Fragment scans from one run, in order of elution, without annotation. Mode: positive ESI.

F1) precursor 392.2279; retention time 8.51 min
375.2859  97
374.2927  100
373.3494  23
357.3179  37
341.2097  16
329.2928  16
280.1444  17
167.0799  15
157.0548  25
149.1494  18
115.0644  20
113.1142  22
99.0099  25
97.0603  24

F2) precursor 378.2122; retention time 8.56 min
361.2738  100
360.3158  100
318.2767  19
248.1522  42
195.1260  48
157.0352  34
141.1651  34
123.1341  40
115.1394  64
113.1375  48
111.1372  32
101.0204  57
99.0720  67
95.1263  20

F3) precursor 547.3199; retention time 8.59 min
530.3646  55
529.4594  100
528.6725  19
512.3812  13
511.4290  10
503.5095  6
501.3133  5
489.3560  18
487.3486  25
485.4292  6
459.3770  17
447.4349  9
417.3678  20
245.2306  6

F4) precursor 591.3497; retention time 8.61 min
574.4335  60
573.4725  100
572.5859  9
556.3799  9
555.6545  9
545.5482  15
533.4436  20
531.3610  32
529.4747  16
515.2557  15
503.4165  22
475.1110  8
461.2617  36
403.3431  8

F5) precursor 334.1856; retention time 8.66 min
317.2739  100
316.3748  80
299.3033  16
171.1107  32
169.1719  23
167.0658  19
157.1859  23
149.1421  17
123.0399  15
115.1523  18
113.1499  17
111.1431  11
109.1299  12
99.1371  16

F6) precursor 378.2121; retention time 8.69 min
361.2218  88
360.3034  100
318.2885  25
248.1282  37
195.1841  22
157.1011  57
141.0458  33
123.0773  26
115.1333  45
112.9733  40
111.0001  22
101.0809  25
99.1011  68
97.0811  37

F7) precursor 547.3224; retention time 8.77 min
530.4436  35
529.4734  100
528.5397  17
512.2916  9
511.2692  7
503.4863  6
501.4006  8
489.3009  11
487.1931  17
485.4884  11
473.3168  5
459.4547  11
417.3099  15
403.2345  6

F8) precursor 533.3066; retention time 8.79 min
524.8500  29
516.3305  21
515.4252  100
514.5815  14
498.3945  12
497.4690  12
475.2618  20
473.4546  24
471.4450  13
459.3690  8
445.3612  22
433.3970  9
403.3199  15
343.2403  8

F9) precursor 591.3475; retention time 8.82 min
574.4548  54
573.5017  100
572.6470  20
556.4369  12
547.4559  11
545.4197  11
533.3896  15
531.4952  22
529.6319  10
515.0340  10
503.4181  18
491.3926  10
477.2807  12
461.3862  27

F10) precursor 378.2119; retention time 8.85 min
361.1848  66
360.2759  100
359.4036  27
343.2397  17
342.3141  17
318.0713  24
248.2448  36
157.0980  44
155.1589  17
141.1648  26
123.1298  31
113.1450  46
99.0668  66
95.1331  19

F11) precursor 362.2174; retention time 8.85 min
243.2880  5
241.2724  33
240.2690  16
121.0922  3
120.0890  60
119.0857  100

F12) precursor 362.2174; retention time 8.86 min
345.2940  25
344.2427  5
327.3495  3
302.2245  3
241.2994  100
240.2759  65
232.2096  3
157.1786  3
120.1161  47
119.0642  81
115.1434  3
99.1002  8
92.1206  3

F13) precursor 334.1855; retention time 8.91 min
317.1200  100
316.2465  68
299.1999  21
274.2136  12
271.1735  12
257.1777  11
171.2089  34
169.0730  37
157.0570  26
149.1664  19
115.0602  30
113.0169  27
111.0722  14
108.9962  13

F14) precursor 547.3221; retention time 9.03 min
530.3318  39
529.4283  100
528.6440  18
512.3569  10
511.3329  15
503.4614  14
489.2516  13
488.2488  12
487.2456  52
485.4625  11
459.4192  16
433.3490  7
417.3216  18
359.1739  7

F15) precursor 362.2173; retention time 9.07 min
345.2281  100
327.2192  12
326.3363  10
240.2990  9
232.2134  10
157.1570  19
123.0703  10
120.1130  9
119.0126  9
115.0287  8
113.0782  16
111.0872  11
101.1310  13
99.1239  22

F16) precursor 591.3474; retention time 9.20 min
574.5020  53
573.4674  100
572.6180  18
556.2777  15
555.3066  17
533.3362  20
531.3328  37
529.4115  14
517.2590  12
503.3816  20
491.2582  9
461.2993  27
433.2380  8
405.3028  10

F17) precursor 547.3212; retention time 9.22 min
530.4037  15
529.4714  40
528.5145  4
512.3867  2
511.4567  2
489.4518  3
488.4078  49
487.3506  100
473.3737  2
459.5140  3
433.1959  2
417.3752  7

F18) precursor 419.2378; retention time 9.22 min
401.3042  76
283.9850  33
259.7423  30
198.8630  29
123.1169  43
123.0805  100
123.0410  36
121.8616  29
115.0754  36
113.0596  41
109.9177  31
109.1013  78
99.0440  35
95.0852  48

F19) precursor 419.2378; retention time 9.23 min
402.2740  26
401.3080  100
400.4200  12
384.3331  8
383.2960  17
377.3558  7
375.3680  7
373.3733  12
363.1859  29
361.3284  13
359.2443  21
331.3681  12
275.2489  7
123.1523  9

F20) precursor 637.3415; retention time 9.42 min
637.3429  97
581.2827  99
525.2206  25
353.1886  100
297.1258  12
241.0631  8
239.0838  2
229.0995  3
165.0315  14

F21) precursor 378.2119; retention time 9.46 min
361.2327  83
360.2928  100
359.3403  32
343.1916  31
318.2030  22
248.1523  41
157.0192  48
141.0424  27
122.9940  43
115.1133  46
113.1401  36
109.1274  25
101.1185  29
99.0366  76

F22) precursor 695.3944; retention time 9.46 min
695.3956  48
637.3420  100
581.2805  17
353.1877  5

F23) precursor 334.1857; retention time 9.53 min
317.1833  100
316.1932  47
274.2339  21
171.0799  22
169.1173  36
167.1630  17
157.0662  27
149.0902  21
123.1457  14
115.1548  15
113.0616  30
109.1306  20
101.0691  22
97.0383  34

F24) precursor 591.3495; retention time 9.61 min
574.4330  49
573.3546  100
555.5907  12
547.0864  9
545.5577  7
533.2834  20
531.3359  34
529.5277  10
503.4470  14
477.3319  8
461.3169  24
445.2995  7
417.1012  10
309.3034  12

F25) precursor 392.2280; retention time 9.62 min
375.2277  88
374.3167  100
373.3598  22
357.3032  31
280.2208  21
279.1187  13
262.1541  14
167.1137  12
157.1211  23
150.1571  12
149.0792  26
141.1036  12
127.0316  12
99.1200  22

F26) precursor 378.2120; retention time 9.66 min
361.1418  70
360.3043  100
343.2504  34
248.1839  52
230.9557  22
157.0751  79
142.1605  33
141.1165  37
122.9899  48
115.1332  85
113.1136  67
111.1335  39
101.0518  47
99.1156  93

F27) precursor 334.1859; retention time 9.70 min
317.1785  100
316.2517  71
299.1772  18
187.1810  14
171.1562  40
169.1408  40
167.1780  12
157.1340  14
149.1727  21
115.0842  32
113.1096  13
111.1308  14
109.1491  16
101.1122  32

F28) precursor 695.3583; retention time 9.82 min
678.3867  30
677.4386  100
651.3950  32
637.3458  55
635.3723  69
621.3262  42
607.3890  29
565.3945  64
564.7421  31
509.3057  30
507.1567  44
451.2538  38
393.2434  32
309.2308  32

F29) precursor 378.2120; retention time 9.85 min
361.2078  85
360.3448  100
318.1112  27
248.1612  79
157.1219  48
155.1755  26
142.1485  17
141.0493  62
123.1239  50
115.1261  70
113.1019  46
111.1432  40
109.1149  26
99.1093  73

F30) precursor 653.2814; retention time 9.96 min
597.8635  3
597.2507  100
541.1918  10
447.2034  7
385.1468  2
369.1852  23
329.0731  3

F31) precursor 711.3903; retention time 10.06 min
653.3383  10
621.3148  6
447.1701  30
369.1827  100
351.1762  4
295.1511  6
279.1552  4
237.1111  10
223.0943  4
221.1137  4
195.0998  7
181.0839  4
137.0570  5
123.0417  11

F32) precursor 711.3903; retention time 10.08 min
694.5188  3
693.4601  10
692.6983  3
653.2484  100
651.4173  6
623.5654  3
581.2808  6
537.4066  3
481.3687  2
479.3561  2
467.3035  3
447.3461  3
393.2678  3
369.2934  13

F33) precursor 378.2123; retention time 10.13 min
361.2290  63
360.2601  100
359.3816  22
343.2760  25
318.2403  22
248.1475  48
171.1407  19
157.1412  41
141.1433  49
123.1665  37
115.0821  44
111.1315  40
101.1301  22
99.1180  90

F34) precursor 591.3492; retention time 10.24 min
582.7217  11
574.3950  57
573.4443  100
572.5630  13
556.3632  8
555.3773  10
547.2911  7
533.4553  22
531.3536  20
529.5028  8
503.4435  13
461.3445  24
403.2967  9
361.2990  8

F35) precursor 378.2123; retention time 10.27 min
361.2346  71
360.3147  100
359.3958  30
318.2178  15
248.1359  43
157.1609  42
142.1490  15
141.1070  36
123.1415  34
115.1237  59
113.0551  49
111.1197  66
101.1101  25
99.0738  56

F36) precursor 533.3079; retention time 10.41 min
524.9550  47
516.3438  28
515.4380  100
514.6130  34
498.3297  17
497.4644  13
489.2786  11
487.4282  23
475.2842  27
473.3663  31
457.4586  20
445.3968  19
403.3637  32
343.2369  13

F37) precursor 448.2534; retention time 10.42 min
431.2931  100
430.3295  55
429.4514  25
413.2311  18
371.2401  25
318.2566  31
290.1754  31
289.1315  19
169.1196  37
141.1468  30
123.1491  20
115.1536  20
113.1205  15
99.0607  23

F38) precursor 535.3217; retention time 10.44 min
526.7241  8
518.3175  17
517.3469  100
500.3865  11
499.3702  22
491.1588  7
489.4235  18
477.2994  25
475.3102  28
473.5675  7
461.4617  13
447.4256  9
421.4411  9
405.3565  15

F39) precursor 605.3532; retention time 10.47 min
588.5163  20
587.4800  100
586.6671  25
570.4721  16
569.5020  19
561.3994  19
547.2943  23
545.2708  40
543.5015  14
531.3276  10
517.4117  17
475.3676  38
417.3239  15
361.3378  13

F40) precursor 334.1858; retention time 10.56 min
317.1554  100
316.1971  63
299.0739  19
171.1639  14
169.1393  21
157.1409  19
149.1388  16
115.1348  14
113.1394  13
111.0345  14
109.1447  12
101.1327  23
99.1358  11
97.1344  19

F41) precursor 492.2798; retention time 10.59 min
475.2856  57
474.4345  100
473.3661  38
457.2997  24
432.3594  33
429.4181  11
425.3308  8
404.3541  11
403.3929  9
362.2839  42
248.2196  10
157.1633  10
123.0909  24
113.0835  12

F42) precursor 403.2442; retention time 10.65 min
386.1718  45
385.2794  86
384.4469  17
357.2514  9
347.2501  11
345.2912  10
343.0986  16
329.1807  23
284.2375  12
283.2658  58
270.2810  26
269.2428  100
175.0989  19
174.1530  91

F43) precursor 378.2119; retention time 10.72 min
361.2714  86
360.2994  100
318.1541  26
248.0955  67
231.1919  21
157.1321  26
141.0428  55
123.1427  36
115.0614  83
113.1552  48
109.1490  22
101.1230  55
99.0648  67
97.0844  46

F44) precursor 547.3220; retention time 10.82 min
530.3947  52
529.4150  100
528.5906  16
512.2933  9
511.3806  9
503.2639  9
489.3839  14
487.4486  16
459.3334  13
417.2682  22
415.1949  7
375.3657  5
357.2456  7
237.2440  6

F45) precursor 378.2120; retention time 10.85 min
361.2318  100
360.2937  92
359.3661  33
343.0859  38
318.2381  31
248.2144  64
157.1944  44
141.1880  45
123.1315  45
115.0851  79
113.1463  53
111.0984  46
101.0915  27
99.0211  75

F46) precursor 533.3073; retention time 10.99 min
524.9081  27
521.8091  8
516.3153  26
515.3186  100
498.3727  9
497.4434  13
489.3377  7
487.3480  9
475.3572  20
473.1621  23
445.4095  11
433.2939  6
403.2789  18
345.1529  6

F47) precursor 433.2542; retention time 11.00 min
416.2523  84
415.3359  100
405.2051  7
398.2200  8
397.2261  9
387.2582  12
377.0769  21
375.2685  11
373.2249  17
345.2387  11
313.3152  31
303.2940  9
289.1213  7
123.1038  10

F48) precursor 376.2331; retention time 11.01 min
359.1996  100
358.3060  36
357.3586  13
341.2292  45
316.3561  6
299.2724  7
169.1612  10
157.0549  50
123.0857  7
115.0940  9
113.1316  11
109.0786  12
99.0827  42
97.1002  14

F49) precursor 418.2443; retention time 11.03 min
402.3656  24
401.3812  100
400.7292  10
383.3812  10
377.3687  7
373.2933  19
363.2863  24
361.3987  9
359.2325  31
357.3107  6
345.2803  7
331.3285  16
305.2065  8
289.2230  7

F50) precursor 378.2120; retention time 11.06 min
361.2534  100
360.3030  89
359.3253  17
343.2755  18
320.3269  21
318.3110  37
248.2376  40
231.1626  15
157.1867  23
141.1646  40
123.1335  52
113.1240  43
99.0763  64
97.0666  59

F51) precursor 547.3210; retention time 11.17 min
530.3616  36
529.2667  100
512.3628  7
511.5976  6
503.4466  5
501.4766  5
489.2714  20
487.3387  25
485.5264  5
473.4733  5
459.3560  15
417.3520  15
405.2793  5
361.2405  4

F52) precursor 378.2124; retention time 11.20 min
361.1797  91
360.2480  100
343.1046  12
342.2148  18
318.3233  15
248.2360  28
171.1756  11
141.0861  20
137.1131  11
123.0357  24
115.1380  54
113.1382  36
111.1467  28
101.1288  27

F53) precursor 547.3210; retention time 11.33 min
530.3868  57
529.4478  100
528.6051  21
512.3378  9
511.4084  14
489.3196  20
487.2886  23
473.3457  10
471.3247  7
459.2787  13
447.3885  8
417.3024  25
357.4010  8
343.2691  9

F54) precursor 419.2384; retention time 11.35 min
402.2360  36
401.2676  100
391.3454  7
383.3429  10
377.2983  10
375.2707  10
373.3274  12
363.1649  33
361.2537  20
359.2287  27
345.1992  8
331.2580  10
275.2022  11
261.2355  8

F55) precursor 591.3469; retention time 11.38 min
582.7736  10
574.3405  67
573.3080  100
556.3583  10
555.3899  7
547.3045  9
545.5126  9
533.3465  20
531.3408  30
529.1874  12
503.3718  12
487.3129  7
477.3283  7
461.2637  38

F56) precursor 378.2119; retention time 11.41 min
361.2323  74
360.2648  100
343.1943  25
248.2220  57
231.1483  22
142.1880  35
141.0852  42
123.0839  38
115.0328  70
113.1403  38
110.9968  28
101.0754  30
99.0414  64
97.1241  58

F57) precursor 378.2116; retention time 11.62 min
361.2455  47
360.3275  100
359.3553  35
248.2368  48
157.1889  45
154.9760  27
141.1250  25
123.1103  33
115.1383  52
113.0370  47
111.0229  36
99.0223  58
97.0166  59
85.0688  30

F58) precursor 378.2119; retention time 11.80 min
361.2362  81
360.3074  100
343.1449  23
318.0289  32
248.2337  61
157.1545  52
141.0713  37
123.0425  38
115.1150  69
113.1125  60
111.1123  51
109.1477  19
99.0457  85
97.1100  49

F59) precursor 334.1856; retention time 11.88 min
317.1832  100
316.2165  83
299.1715  17
274.1318  15
171.1843  24
169.1496  22
157.0810  17
149.0984  29
131.1176  14
123.1099  19
115.1452  16
113.1388  22
109.1154  15
97.0516  30

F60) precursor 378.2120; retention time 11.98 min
361.2580  75
360.3709  100
343.2210  20
342.3298  21
248.2577  52
157.1114  52
142.1555  22
123.0570  42
115.1325  61
113.1416  33
101.1300  31
99.0541  84
97.0743  48
95.1165  25

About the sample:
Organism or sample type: Homo sapiens
Instrument: LTQ Orbitrap Velos
This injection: treatment: mock infection (no virus); time: 8 h; method: lipidomics LC-MS/MS positive mode, LTQ Orbitrap Velos; material: hepatocarcinoma cell line cells; extract: chloroform/methanol lipid phase (MPLEx)
Study: Hepatocarcinoma cell line Lipidome response to Ebola (GNPS)
Keywords: omics, lipidomics, Ebola
